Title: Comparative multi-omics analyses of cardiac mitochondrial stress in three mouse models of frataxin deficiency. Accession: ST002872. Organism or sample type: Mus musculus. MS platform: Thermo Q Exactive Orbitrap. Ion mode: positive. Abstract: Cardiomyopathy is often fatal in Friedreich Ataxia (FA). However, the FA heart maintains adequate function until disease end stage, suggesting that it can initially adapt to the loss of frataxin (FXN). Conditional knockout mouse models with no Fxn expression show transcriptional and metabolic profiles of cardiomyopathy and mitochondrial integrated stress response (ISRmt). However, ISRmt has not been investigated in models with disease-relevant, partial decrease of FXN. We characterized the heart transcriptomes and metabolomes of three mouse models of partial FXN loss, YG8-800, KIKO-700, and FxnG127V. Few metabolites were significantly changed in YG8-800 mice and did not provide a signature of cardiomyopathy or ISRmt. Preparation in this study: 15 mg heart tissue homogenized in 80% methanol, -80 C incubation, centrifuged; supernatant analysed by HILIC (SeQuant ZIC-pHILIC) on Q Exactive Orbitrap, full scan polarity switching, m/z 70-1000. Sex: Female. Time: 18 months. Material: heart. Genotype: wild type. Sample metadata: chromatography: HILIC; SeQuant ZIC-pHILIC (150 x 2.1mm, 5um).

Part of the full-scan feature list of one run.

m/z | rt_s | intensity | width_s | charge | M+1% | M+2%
513.140 | 683 | 1.2e5 | 8 | - | - | -
248.170 | 683 | 6.8e4 | 209 | - | - | -
693.101 | 683 | 6.6e4 | 8 | - | - | -
536.166 | 683 | 5.5e4 | 22 | - | - | -
219.109 | 683 | 5.3e4 | 8 | - | - | -
177.066 | 683 | 5.0e4 | 18 | - | - | -
833.241 | 683 | 4.5e4 | 17 | - | - | -
182.093 | 683 | 4.0e4 | 16 | - | - | -
645.132 | 684 | 2.5e5 | 16 | 1 | 33 | -
677.137 | 684 | 2.3e5 | 13 | 1 | 36 | -
290.087 | 684 | 2.2e5 | 14 | - | - | -
215.223 | 684 | 1.9e5 | 24 | - | - | -
357.123 | 684 | 1.3e5 | 16 | - | - | -
653.122 | 684 | 1.0e5 | 7 | - | - | -
149.024 | 684 | 6.9e4 | 8 | - | - | -
172.170 | 684 | 6.2e4 | 14 | - | - | -
327.111 | 684 | 6.2e4 | 11 | - | - | -
633.192 | 684 | 5.7e4 | 7 | - | - | -
188.092 | 684 | 4.9e4 | 7 | - | - | -
626.155 | 684 | 4.8e4 | 6 | - | - | -
493.092 | 685 | 2.4e5 | 11 | - | - | -
270.101 | 685 | 2.3e5 | 13 | - | - | -
172.072 | 685 | 2.3e5 | 14 | - | - | -
352.055 | 685 | 1.5e5 | 12 | - | - | -
262.151 | 685 | 1.2e5 | 11 | - | - | -
222.080 | 685 | 8.2e4 | 8 | - | - | -
112.087 | 685 | 6.9e4 | 11 | - | - | -
208.075 | 685 | 6.4e4 | 16 | - | - | -
289.162 | 685 | 6.0e4 | 12 | - | - | -
699.117 | 685 | 5.8e4 | 7 | - | - | -
425.045 | 686 | 4.6e5 | 23 | - | - | -
346.047 | 686 | 3.8e5 | 12 | - | - | -
473.162 | 686 | 1.8e5 | 7 | - | - | -
225.072 | 686 | 9.5e4 | 22 | - | - | -
130.043 | 686 | 9.5e4 | 13 | - | - | -
435.161 | 686 | 8.7e4 | 16 | - | - | -
168.077 | 686 | 8.4e4 | 75 | - | - | -
117.102 | 686 | 7.8e4 | 14 | - | - | -
354.285 | 686 | 6.9e4 | 20 | - | - | -
542.069 | 686 | 6.4e4 | 8 | - | - | -
680.124 | 686 | 3.7e4 | 8 | - | - | -
130.054 | 688 | 3.0e5 | 11 | - | - | -
172.061 | 688 | 2.7e5 | 13 | - | - | -
249.108 | 688 | 1.9e5 | 12 | - | - | -
227.034 | 688 | 1.7e5 | 16 | - | - | -
595.159 | 688 | 1.7e5 | 13 | - | - | -
282.118 | 688 | 1.5e5 | 14 | - | - | -
365.106 | 688 | 1.3e5 | 10 | - | - | -
477.114 | 688 | 1.2e5 | 8 | - | - | -
148.046 | 688 | 1.2e5 | 16 | - | - | -
112.039 | 688 | 1.1e5 | 27 | - | - | -
139.018 | 688 | 1.0e5 | 39 | - | - | -
137.100 | 688 | 1.0e5 | 25 | - | - | -
85.028 | 688 | 9.5e4 | 5 | - | - | -
688.114 | 688 | 8.9e4 | 8 | - | - | -
481.117 | 688 | 8.4e4 | 4 | - | - | -
172.116 | 688 | 8.3e4 | 70 | - | - | -
533.071 | 688 | 8.0e4 | 7 | - | - | -
490.177 | 688 | 7.9e4 | 7 | - | - | -
160.097 | 688 | 7.8e4 | 62 | - | - | -
141.102 | 688 | 6.2e4 | 54 | - | - | -
309.227 | 688 | 6.1e4 | 33 | - | - | -
148.050 | 689 | 3.7e5 | 13 | - | - | -
189.087 | 689 | 3.1e5 | 14 | - | - | -
466.125 | 689 | 2.3e5 | 11 | - | - | -
337.080 | 689 | 1.6e5 | 11 | - | - | -
125.107 | 689 | 1.6e5 | 379 | - | - | -
471.182 | 689 | 1.5e5 | 12 | - | - | -
139.123 | 689 | 1.4e5 | 399 | - | - | -
635.138 | 689 | 1.4e5 | 12 | - | - | -
198.043 | 689 | 1.3e5 | 11 | - | - | -
175.071 | 689 | 1.3e5 | 11 | - | - | -
345.140 | 689 | 1.2e5 | 19 | - | - | -
175.119 | 689 | 1.1e5 | 14 | - | - | -
136.112 | 689 | 1.1e5 | 76 | - | - | -
275.171 | 689 | 9.3e4 | 12 | - | - | -
127.050 | 689 | 9.0e4 | 18 | - | - | -
148.499 | 689 | 8.9e4 | 10 | - | - | -
230.051 | 689 | 7.9e4 | 14 | - | - | -
319.072 | 689 | 7.1e4 | 13 | - | - | -
367.122 | 689 | 3.9e4 | 8 | - | - | -
259.191 | 689 | 3.5e4 | 28 | - | - | -
306.130 | 689 | 3.5e4 | 19 | - | - | -
125.071 | 690 | 3.7e5 | 456 | - | - | -
195.123 | 690 | 1.5e5 | 402 | - | - | -
359.148 | 690 | 1.4e5 | 14 | - | - | -
247.094 | 690 | 1.4e5 | 22 | - | - | -
613.179 | 690 | 1.3e5 | 7 | - | - | -
180.087 | 690 | 1.1e5 | 18 | - | - | -
392.034 | 690 | 9.7e4 | 14 | - | - | -
317.095 | 690 | 9.3e4 | 11 | - | - | -
140.082 | 690 | 8.9e4 | 385 | - | - | -
529.174 | 690 | 8.8e4 | 7 | - | - | -
206.049 | 690 | 7.9e4 | 8 | - | - | -
191.082 | 690 | 7.8e4 | 23 | - | - | -
488.107 | 690 | 7.8e4 | 10 | - | - | -
163.050 | 690 | 7.6e4 | 19 | - | - | -
617.141 | 690 | 7.3e4 | 10 | - | - | -
306.093 | 691 | 4.5e5 | 38 | - | - | -
131.034 | 691 | 4.4e5 | 12 | - | - | -
480.114 | 691 | 4.4e5 | 12 | - | - | -
233.150 | 691 | 2.9e5 | 12 | - | - | -
426.048 | 691 | 2.7e5 | 23 | - | - | -
168.032 | 691 | 2.6e5 | 11 | - | - | -
335.064 | 691 | 2.6e5 | 14 | - | - | -
342.140 | 691 | 2.3e5 | 28 | - | - | -
332.039 | 691 | 1.7e5 | 12 | - | - | -
186.034 | 691 | 1.6e5 | 70 | - | - | -
339.065 | 691 | 1.3e5 | 8 | - | - | -
345.106 | 691 | 1.2e5 | 12 | - | - | -
164.071 | 691 | 1.2e5 | 43 | - | - | -
185.165 | 691 | 1.1e5 | 381 | - | - | -
143.118 | 691 | 1.0e5 | 14 | - | - | -
156.138 | 691 | 9.4e4 | 379 | - | - | -
157.134 | 691 | 9.3e4 | 53 | - | - | -
304.101 | 691 | 8.5e4 | 5 | - | - | -
188.128 | 691 | 6.5e4 | 30 | - | - | -
654.245 | 691 | 3.6e4 | 8 | - | - | -
686.201 | 691 | 3.4e4 | 7 | - | - | -
192.024 | 692 | 4.4e5 | 13 | - | - | -
170.043 | 692 | 3.2e5 | 13 | - | - | -
332.095 | 692 | 2.2e5 | 7 | - | - | -
146.165 | 692 | 2.1e5 | 39 | - | - | -
179.064 | 692 | 1.6e5 | 20 | - | - | -
355.042 | 692 | 1.3e5 | 5 | - | - | -
80.050 | 692 | 1.2e5 | 8 | - | - | -
229.228 | 692 | 1.2e5 | 12 | - | - | -
110.071 | 692 | 1.1e5 | 43 | - | - | -
657.119 | 692 | 9.8e4 | 11 | - | - | -
161.071 | 692 | 9.6e4 | 372 | - | - | -
306.076 | 692 | 8.8e4 | 17 | - | - | -
180.045 | 692 | 8.7e4 | 34 | - | - | -
273.066 | 692 | 7.9e4 | 13 | - | - | -
75.031 | 692 | 7.8e4 | 5 | - | - | -
157.097 | 692 | 6.4e4 | 13 | - | - | -
213.094 | 692 | 4.7e4 | 6 | - | - | -
502.096 | 692 | 3.9e4 | 6 | - | - | -
575.142 | 692 | 3.6e4 | 5 | - | - | -
151.061 | 692 | 3.5e4 | 16 | - | - | -
199.181 | 694 | 1.3e5 | 137 | - | - | -
230.140 | 694 | 1.3e5 | 119 | - | - | -
167.082 | 694 | 1.0e5 | 381 | - | - | -
159.158 | 694 | 9.6e4 | 24 | - | - | -
292.103 | 694 | 9.2e4 | 7 | - | - | -
348.079 | 694 | 9.0e4 | 10 | - | - | -
464.136 | 694 | 8.4e4 | 5 | - | - | -
594.400 | 694 | 8.1e4 | 13 | - | - | -
147.056 | 694 | 8.1e4 | 15 | - | - | -
339.077 | 694 | 7.8e4 | 7 | - | - | -
98.060 | 694 | 7.5e4 | 63 | - | - | -
174.076 | 694 | 5.2e4 | 364 | - | - | -
268.061 | 695 | 2.0e5 | 16 | - | - | -
148.044 | 695 | 1.3e5 | 12 | - | - | -
208.064 | 695 | 1.1e5 | 11 | - | - | -
252.054 | 695 | 1.0e5 | 11 | - | - | -
279.094 | 695 | 9.0e4 | 23 | - | - | -
165.066 | 695 | 7.0e4 | 22 | - | - | -
138.091 | 695 | 6.9e4 | 112 | - | - | -
232.040 | 695 | 6.6e4 | 8 | - | - | -
181.097 | 695 | 6.2e4 | 6 | - | - | -
194.085 | 696 | 4.0e5 | 72 | - | - | -
261.156 | 696 | 1.9e5 | 14 | - | - | -
227.223 | 696 | 1.4e5 | 30 | - | - | -
195.088 | 696 | 1.1e5 | 19 | - | - | -
637.232 | 696 | 1.1e5 | 12 | - | - | -
319.120 | 696 | 1.0e5 | 18 | - | - | -
195.032 | 696 | 1.0e5 | 27 | - | - | -
169.080 | 696 | 1.0e5 | 73 | - | - | -
559.095 | 696 | 9.7e4 | 8 | - | - | -
311.060 | 696 | 9.1e4 | 10 | - | - | -
166.052 | 696 | 8.8e4 | 8 | - | - | -
473.075 | 696 | 7.9e4 | 10 | - | - | -
163.075 | 696 | 7.5e4 | 369 | - | - | -
210.113 | 696 | 7.2e4 | 39 | - | - | -
199.039 | 696 | 6.5e4 | 15 | - | - | -
185.092 | 696 | 6.4e4 | 365 | - | - | -
252.144 | 696 | 6.4e4 | 204 | - | - | -
179.082 | 696 | 5.9e4 | 5 | - | - | -
241.155 | 696 | 5.9e4 | 261 | - | - | -
76.076 | 696 | 5.8e4 | 42 | - | - | -
149.081 | 696 | 5.6e4 | 26 | - | - | -
348.092 | 696 | 5.6e4 | 8 | - | - | -
177.066 | 696 | 5.5e4 | 357 | - | - | -
274.069 | 697 | 4.2e5 | 12 | - | - | -
124.087 | 697 | 3.1e5 | 361 | - | - | -
274.103 | 697 | 2.7e5 | 13 | - | - | -
790.106 | 697 | 2.0e5 | 19 | 1 | 32 | -
296.051 | 697 | 1.3e5 | 11 | - | - | -
213.160 | 697 | 9.2e4 | 378 | - | - | -
200.092 | 697 | 7.8e4 | 28 | - | - | -
116.107 | 697 | 7.4e4 | 358 | - | - | -
318.130 | 697 | 7.0e4 | 10 | - | - | -
776.182 | 697 | 6.5e4 | 7 | - | - | -
153.102 | 697 | 5.5e4 | 360 | - | - | -
536.166 | 697 | 5.3e4 | 155 | - | - | -
85.346 | 697 | 5.1e4 | 7 | - | - | -
165.102 | 697 | 5.0e4 | 15 | - | - | -
130.123 | 697 | 4.6e4 | 18 | - | - | -
144.066 | 698 | 2.8e5 | 17 | - | - | -
227.061 | 698 | 1.4e5 | 78 | - | - | -
288.119 | 698 | 1.3e5 | 17 | - | - | -
466.098 | 698 | 1.0e5 | 5 | - | - | -
337.561 | 698 | 7.9e4 | 5 | - | - | -
230.096 | 698 | 4.4e4 | 10 | - | - | -
225.196 | 698 | 4.2e4 | 353 | - | - | -
347.168 | 698 | 3.7e4 | 9 | - | - | -
206.654 | 700 | 3.4e5 | 22 | - | - | -
319.045 | 700 | 2.5e5 | 9 | - | - | -
303.067 | 700 | 1.2e5 | 9 | - | - | -
365.113 | 700 | 1.1e5 | 10 | - | - | -
234.109 | 700 | 7.7e4 | 9 | - | - | -
836.179 | 700 | 7.6e4 | 10 | - | - | -
338.062 | 700 | 6.1e4 | 15 | - | - | -
354.285 | 700 | 5.7e4 | 49 | - | - | -
170.097 | 700 | 5.4e4 | 90 | - | - | -
122.087 | 700 | 4.6e4 | 24 | - | - | -
812.085 | 700 | 4.6e4 | 7 | - | - | -
245.060 | 700 | 4.4e4 | 14 | - | - | -
761.220 | 700 | 4.1e4 | 23 | - | - | -
663.143 | 701 | 2.8e5 | 15 | 1 | 27 | -
452.083 | 701 | 9.1e4 | 6 | - | - | -
281.098 | 701 | 8.4e4 | 10 | - | - | -
560.162 | 701 | 5.5e4 | 15 | - | - | -
292.114 | 701 | 3.6e4 | 10 | - | - | -
140.046 | 701 | 3.4e4 | 16 | - | - | -
347.229 | 702 | 3.6e5 | 16 | 1 | 20 | -
316.079 | 702 | 2.8e5 | 17 | - | - | -
271.104 | 702 | 2.1e5 | 22 | - | - | -
285.120 | 702 | 1.9e5 | 21 | - | - | -
134.039 | 702 | 1.6e5 | 9 | - | - | -
442.186 | 702 | 1.2e5 | 11 | - | - | -
421.112 | 702 | 1.1e5 | 7 | - | - | -
122.078 | 702 | 1.0e5 | 36 | - | - | -
149.023 | 702 | 5.9e4 | 87 | - | - | -
128.046 | 702 | 5.3e4 | 73 | - | - | -
308.073 | 702 | 4.7e4 | 9 | - | - | -
213.018 | 702 | 4.7e4 | 12 | - | - | -
212.085 | 702 | 4.4e4 | 11 | - | - | -
106.086 | 702 | 4.0e4 | 15 | - | - | -
147.071 | 702 | 3.8e4 | 21 | - | - | -
134.040 | 703 | 1.6e5 | 11 | - | - | -
122.077 | 703 | 1.0e5 | 78 | - | - | -
115.050 | 703 | 8.2e4 | 16 | - | - | -
123.078 | 703 | 6.7e4 | 62 | - | - | -
200.059 | 703 | 5.8e4 | 12 | - | - | -
330.553 | 703 | 5.5e4 | 7 | - | - | -
273.040 | 703 | 4.6e4 | 10 | - | - | -
126.091 | 703 | 3.9e4 | 25 | - | - | -
91.058 | 703 | 3.5e4 | 40 | - | - | -
254.045 | 705 | 1.3e5 | 16 | - | - | -
122.085 | 705 | 1.3e5 | 21 | - | - | -
322.070 | 705 | 4.8e4 | 19 | - | - | -
216.036 | 705 | 4.4e4 | 11 | - | - | -
113.035 | 705 | 4.2e4 | 22 | - | - | -
183.062 | 705 | 3.9e4 | 25 | - | - | -
403.255 | 705 | 3.7e4 | 7 | - | - | -
293.084 | 706 | 4.4e5 | 20 | - | - | -
74.024 | 706 | 3.3e5 | 11 | - | - | -
175.071 | 706 | 2.7e5 | 12 | - | - | -
267.082 | 706 | 1.5e5 | 9 | - | - | -
422.089 | 706 | 1.1e5 | 11 | - | - | -
305.135 | 706 | 7.8e4 | 11 | - | - | -
135.042 | 706 | 7.6e4 | 10 | - | - | -
328.125 | 706 | 6.2e4 | 16 | - | - | -
291.069 | 706 | 6.1e4 | 11 | - | - | -
233.077 | 706 | 5.9e4 | 10 | - | - | -
259.051 | 706 | 4.9e4 | 12 | - | - | -
122.072 | 706 | 3.9e4 | 16 | - | - | -
685.125 | 706 | 3.6e4 | 9 | - | - | -
289.052 | 707 | 2.3e5 | 12 | 1 | 16 | 19
438.067 | 707 | 1.7e5 | 11 | - | - | -
273.119 | 707 | 1.1e5 | 11 | - | - | -
424.078 | 707 | 9.4e4 | 10 | - | - | -
557.116 | 707 | 8.8e4 | 10 | - | - | -
219.098 | 707 | 8.5e4 | 14 | - | - | -
446.060 | 707 | 6.3e4 | 9 | - | - | -
289.064 | 707 | 5.6e4 | 9 | - | - | -
259.059 | 707 | 4.4e4 | 7 | - | - | -
153.077 | 707 | 3.8e4 | 23 | - | - | -
156.027 | 708 | 2.0e5 | 10 | - | - | -
327.008 | 708 | 1.7e5 | 415 | - | - | -
298.102 | 708 | 1.1e5 | 9 | - | - | -
311.034 | 708 | 1.1e5 | 11 | - | - | -
247.129 | 708 | 1.1e5 | 11 | - | - | -
333.028 | 708 | 9.3e4 | 10 | - | - | -
291.040 | 708 | 9.1e4 | 14 | - | - | -
255.059 | 708 | 6.3e4 | 10 | - | - | -
173.092 | 708 | 4.9e4 | 28 | - | - | -
212.053 | 708 | 4.4e4 | 6 | - | - | -
479.076 | 708 | 4.1e4 | 10 | - | - | -
422.127 | 708 | 3.4e4 | 10 | - | - | -
234.077 | 710 | 3.5e5 | 22 | - | - | -
151.087 | 710 | 3.5e5 | 19 | 1 | 10 | -
105.042 | 710 | 2.2e5 | 39 | - | - | -
256.093 | 710 | 1.4e5 | 14 | - | - | -
204.134 | 710 | 1.3e5 | 12 | - | - | -
250.051 | 710 | 9.3e4 | 11 | - | - | -
147.113 | 710 | 9.0e4 | 20 | - | - | -
167.093 | 710 | 7.7e4 | 41 | - | - | -
275.135 | 710 | 7.4e4 | 14 | - | - | -
307.097 | 710 | 5.9e4 | 33 | - | - | -
280.103 | 710 | 5.7e4 | 17 | - | - | -
270.148 | 710 | 5.1e4 | 11 | - | - | -
150.058 | 710 | 5.1e4 | 172 | - | - | -
241.227 | 710 | 5.0e4 | 352 | - | - | -
114.062 | 710 | 4.8e4 | 101 | - | - | -
133.076 | 710 | 3.8e4 | 21 | - | - | -
232.141 | 711 | 2.3e5 | 15 | - | - | -
318.203 | 711 | 2.0e5 | 11 | - | - | -
271.046 | 711 | 1.1e5 | 11 | - | - | -
102.066 | 711 | 1.1e5 | 167 | - | - | -
204.087 | 711 | 1.0e5 | 22 | - | - | -
323.145 | 711 | 9.9e4 | 19 | - | - | -
527.159 | 711 | 9.7e4 | 11 | - | - | -
112.087 | 711 | 7.5e4 | 20 | - | - | -
165.114 | 711 | 6.0e4 | 60 | - | - | -
522.204 | 711 | 5.1e4 | 16 | - | - | -
269.026 | 711 | 4.4e4 | 10 | - | - | -
290.085 | 711 | 4.1e4 | 5 | - | - | -
332.157 | 711 | 3.4e4 | 6 | - | - | -
169.058 | 712 | 7.2e4 | 8 | - | - | -
328.075 | 712 | 6.8e4 | 10 | - | - | -
324.046 | 712 | 5.3e4 | 17 | - | - | -
199.044 | 712 | 4.7e4 | 6 | - | - | -
164.056 | 712 | 4.0e4 | 10 | - | - | -
190.119 | 713 | 1.2e5 | 11 | - | - | -
319.162 | 713 | 6.2e4 | 6 | - | - | -
284.086 | 713 | 5.6e4 | 9 | - | - | -
326.229 | 713 | 4.7e4 | 8 | - | - | -
333.169 | 715 | 2.6e5 | 13 | - | - | -
144.102 | 715 | 2.1e5 | 10 | - | - | -
290.146 | 715 | 1.2e5 | 12 | - | - | -
344.006 | 715 | 9.8e4 | 5 | - | - | -
184.090 | 715 | 7.8e4 | 44 | - | - | -
205.082 | 716 | 2.1e5 | 26 | - | - | -
216.985 | 716 | 1.9e5 | 8 | - | - | -
542.068 | 716 | 9.8e4 | 17 | - | - | -
470.144 | 716 | 8.6e4 | 19 | - | - | -
562.096 | 716 | 8.2e4 | 11 | - | - | -
247.140 | 716 | 6.1e4 | 15 | - | - | -
170.081 | 716 | 5.1e4 | 67 | - | - | -
132.082 | 716 | 3.3e4 | 14 | - | - | -
292.103 | 717 | 2.1e5 | 15 | - | - | -
388.999 | 717 | 1.3e5 | 17 | - | - | -
89.071 | 717 | 9.2e4 | 57 | - | - | -
288.083 | 717 | 3.8e4 | 15 | - | - | -
185.022 | 717 | 3.5e4 | 10 | - | - | -
306.059 | 718 | 3.4e5 | 11 | - | - | -
252.073 | 718 | 2.7e5 | 10 | - | - | -
232.037 | 718 | 7.8e4 | 24 | - | - | -
186.088 | 718 | 7.4e4 | 48 | - | - | -
173.012 | 718 | 6.5e4 | 11 | - | - | -
358.004 | 718 | 4.2e4 | 10 | - | - | -
271.093 | 718 | 4.0e4 | 5 | - | - | -
188.092 | 718 | 3.9e4 | 22 | - | - | -
276.156 | 720 | 1.1e5 | 26 | - | - | -
382.982 | 720 | 1.1e5 | 16 | - | - | -
561.014 | 720 | 9.9e4 | 12 | - | - | -
319.125 | 720 | 7.2e4 | 10 | - | - | -
210.097 | 720 | 5.0e4 | 47 | - | - | -
159.100 | 720 | 4.1e4 | 38 | - | - | -
235.154 | 720 | 3.9e4 | 19 | - | - | -
94.065 | 720 | 3.7e4 | 11 | - | - | -
336.022 | 721 | 3.7e5 | 14 | - | - | -
219.134 | 721 | 3.3e5 | 15 | 1 | 12 | -
260.053 | 721 | 3.0e5 | 11 | - | - | -
508.037 | 721 | 2.3e5 | 11 | - | - | -
164.008 | 721 | 2.2e5 | 16 | - | - | -
470.048 | 721 | 2.1e5 | 16 | - | - | -
302.064 | 721 | 1.9e5 | 15 | - | - | -
320.074 | 721 | 1.5e5 | 12 | - | - | -
257.000 | 721 | 1.2e5 | 17 | - | - | -
335.135 | 721 | 1.1e5 | 16 | 1 | 38 | -
554.996 | 721 | 1.1e5 | 12 | - | - | -
539.033 | 721 | 9.6e4 | 11 | - | - | -
421.077 | 721 | 8.1e4 | 11 | - | - | -
298.036 | 721 | 6.7e4 | 14 | - | - | -
425.023 | 721 | 6.5e4 | 11 | - | - | -
530.019 | 721 | 6.1e4 | 10 | - | - | -
318.130 | 721 | 6.1e4 | 21 | - | - | -
680.049 | 721 | 5.4e4 | 10 | - | - | -
443.083 | 721 | 5.3e4 | 7 | - | - | -
489.090 | 721 | 5.0e4 | 10 | - | - | -
282.035 | 721 | 4.9e4 | 6 | - | - | -
524.001 | 721 | 4.9e4 | 12 | - | - | -
727.010 | 721 | 4.8e4 | 7 | - | - | -
368.993 | 721 | 4.7e4 | 14 | - | - | -
649.057 | 721 | 4.7e4 | 10 | - | - | -
331.002 | 721 | 4.3e4 | 369 | - | - | -
277.043 | 721 | 4.2e4 | 10 | - | - | -
394.028 | 721 | 4.1e4 | 10 | - | - | -
309.227 | 721 | 3.7e4 | 306 | - | - | -
833.241 | 721 | 3.3e4 | 22 | - | - | -
455.060 | 722 | 2.0e5 | 10 | - | - | -
517.049 | 722 | 1.8e5 | 10 | - | - | -
205.035 | 722 | 9.9e4 | 15 | - | - | -
293.021 | 722 | 9.6e4 | 17 | - | - | -
477.042 | 722 | 7.0e4 | 12 | - | - | -
424.065 | 722 | 5.9e4 | 7 | - | - | -
416.374 | 722 | 5.8e4 | 50 | - | - | -
